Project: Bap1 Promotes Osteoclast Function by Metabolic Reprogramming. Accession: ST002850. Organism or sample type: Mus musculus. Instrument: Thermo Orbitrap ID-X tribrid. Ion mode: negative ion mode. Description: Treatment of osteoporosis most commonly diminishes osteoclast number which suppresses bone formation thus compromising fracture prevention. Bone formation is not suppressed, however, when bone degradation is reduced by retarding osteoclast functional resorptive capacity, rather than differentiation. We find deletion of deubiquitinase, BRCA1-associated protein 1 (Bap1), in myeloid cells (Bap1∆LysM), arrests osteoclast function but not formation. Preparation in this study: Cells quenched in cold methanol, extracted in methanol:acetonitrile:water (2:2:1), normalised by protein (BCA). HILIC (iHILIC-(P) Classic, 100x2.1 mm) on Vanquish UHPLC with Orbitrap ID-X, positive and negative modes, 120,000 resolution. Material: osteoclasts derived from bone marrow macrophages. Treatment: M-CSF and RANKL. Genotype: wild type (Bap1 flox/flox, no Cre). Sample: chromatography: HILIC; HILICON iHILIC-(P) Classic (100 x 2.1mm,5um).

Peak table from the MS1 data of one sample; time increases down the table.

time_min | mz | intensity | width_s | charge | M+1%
2.03 | 113.989 | 1.8e3 | 14 | - | -
2.06 | 146.046 | 3.3e4 | 7 | - | -
2.06 | 111.020 | 2.6e4 | 16 | - | -
2.06 | 99.045 | 8.2e3 | 30 | - | -
2.06 | 217.083 | 5.7e3 | 17 | - | -
2.06 | 335.021 | 4.9e3 | 10 | - | -
2.06 | 235.040 | 4.2e3 | 21 | - | -
2.06 | 131.010 | 3.8e3 | 14 | - | -
2.06 | 350.109 | 3.6e3 | 21 | - | -
2.06 | 96.960 | 3.5e3 | 33 | - | -
2.06 | 414.199 | 3.3e3 | 42 | - | -
2.06 | 151.040 | 3.1e3 | 19 | - | -
2.06 | 116.960 | 1.9e3 | 19 | - | -
2.06 | 117.046 | 1.9e3 | 42 | - | -
2.06 | 156.005 | 1.5e3 | 18 | - | -
2.09 | 143.035 | 3.3e4 | 14 | 1 | 6
2.09 | 136.007 | 2.2e4 | 7 | - | -
2.09 | 155.010 | 1.1e4 | 21 | - | -
2.09 | 343.162 | 8.7e3 | 14 | 1 | 21
2.09 | 424.222 | 8.2e3 | 12 | - | -
2.09 | 192.034 | 8.1e3 | 16 | - | -
2.09 | 301.057 | 7.7e3 | 19 | - | -
2.09 | 301.152 | 5.2e3 | 28 | - | -
2.09 | 309.109 | 4.5e3 | 18 | - | -
2.09 | 122.985 | 4.1e3 | 14 | - | -
2.09 | 325.967 | 3.9e3 | 25 | - | -
2.09 | 429.943 | 3.8e3 | 18 | - | -
2.09 | 250.095 | 3.6e3 | 12 | - | -
2.09 | 279.643 | 3.4e3 | 14 | - | -
2.09 | 600.303 | 3.1e3 | 11 | - | -
2.09 | 372.190 | 3.0e3 | 23 | - | -
2.09 | 325.184 | 2.7e3 | 26 | - | -
2.09 | 103.015 | 2.3e3 | 28 | - | -
2.09 | 117.038 | 2.3e3 | 12 | - | -
2.09 | 248.080 | 2.2e3 | 101 | - | -
2.09 | 503.118 | 1.7e3 | 9 | - | -
2.09 | 245.103 | 1.6e3 | 19 | - | -
2.09 | 469.240 | 1.6e3 | 14 | - | -
2.12 | 79.030 | 4.8e3 | 23 | - | -
2.12 | 141.021 | 3.7e3 | 26 | - | -
2.12 | 195.008 | 2.3e3 | 12 | - | -
2.12 | 384.188 | 1.9e3 | 14 | - | -
2.12 | 137.061 | 1.6e3 | 18 | - | -
2.15 | 154.007 | 1.5e4 | 12 | - | -
2.15 | 140.986 | 7.1e3 | 66 | - | -
2.15 | 424.222 | 5.3e3 | 11 | - | -
2.15 | 150.017 | 4.7e3 | 18 | - | -
2.15 | 110.036 | 3.0e3 | 31 | - | -
2.15 | 175.047 | 2.6e3 | 21 | - | -
2.15 | 241.108 | 2.5e3 | 21 | - | -
2.15 | 128.041 | 2.2e3 | 12 | - | -
2.18 | 93.009 | 3.1e4 | 38 | - | -
2.18 | 116.035 | 2.5e4 | 21 | 1 | 7
2.18 | 128.038 | 1.2e4 | 16 | 1 | 12
2.18 | 230.024 | 9.2e3 | 21 | - | -
2.18 | 230.115 | 7.7e3 | 21 | - | -
2.18 | 144.030 | 5.5e3 | 26 | - | -
2.18 | 313.152 | 5.3e3 | 23 | - | -
2.18 | 290.136 | 3.4e3 | 19 | - | -
2.18 | 279.060 | 3.1e3 | 16 | - | -
2.18 | 303.027 | 2.8e3 | 12 | - | -
2.18 | 126.020 | 2.6e3 | 58 | - | -
2.18 | 247.093 | 2.6e3 | 18 | - | -
2.18 | 149.047 | 2.3e3 | 37 | - | -
2.18 | 369.179 | 2.3e3 | 11 | - | -
2.18 | 339.122 | 2.2e3 | 19 | - | -
2.18 | 136.052 | 2.2e3 | 25 | - | -
2.18 | 191.013 | 2.1e3 | 7 | - | -
2.18 | 138.987 | 2.0e3 | 14 | - | -
2.18 | 109.942 | 2.0e3 | 25 | - | -
2.18 | 87.020 | 1.7e3 | 18 | - | -
2.18 | 323.106 | 1.7e3 | 12 | - | -
2.18 | 112.004 | 1.6e3 | 18 | - | -
2.18 | 245.094 | 1.5e3 | 9 | - | -
2.21 | 112.052 | 3.3e4 | 12 | - | -
2.21 | 124.991 | 3.1e4 | 16 | - | -
2.21 | 237.088 | 1.8e4 | 18 | - | -
2.21 | 128.038 | 1.6e4 | 18 | 1 | 9
2.21 | 119.035 | 1.0e4 | 28 | - | -
2.21 | 331.162 | 6.7e3 | 16 | - | -
2.21 | 128.040 | 5.7e3 | 14 | - | -
2.21 | 105.970 | 3.8e3 | 11 | - | -
2.21 | 597.250 | 3.4e3 | 21 | - | -
2.21 | 447.954 | 3.2e3 | 12 | - | -
2.21 | 94.984 | 3.1e3 | 25 | - | -
2.21 | 426.692 | 2.9e3 | 14 | 2 | 86
2.21 | 111.056 | 2.5e3 | 26 | - | -
2.21 | 342.096 | 2.2e3 | 26 | - | -
2.21 | 212.018 | 2.1e3 | 9 | - | -
2.21 | 215.056 | 1.9e3 | 16 | - | -
2.21 | 258.110 | 1.8e3 | 18 | - | -
2.24 | 171.066 | 1.7e4 | 16 | - | -
2.24 | 127.076 | 5.7e3 | 26 | - | -
2.24 | 462.202 | 4.4e3 | 21 | - | -
2.24 | 98.967 | 2.5e3 | 57 | - | -
2.24 | 387.169 | 1.9e3 | 21 | - | -
2.24 | 255.633 | 1.6e3 | 18 | - | -
2.24 | 195.906 | 1.6e3 | 14 | - | -
2.27 | 96.977 | 2.0e4 | 33 | - | -
2.27 | 165.019 | 1.5e4 | 12 | - | -
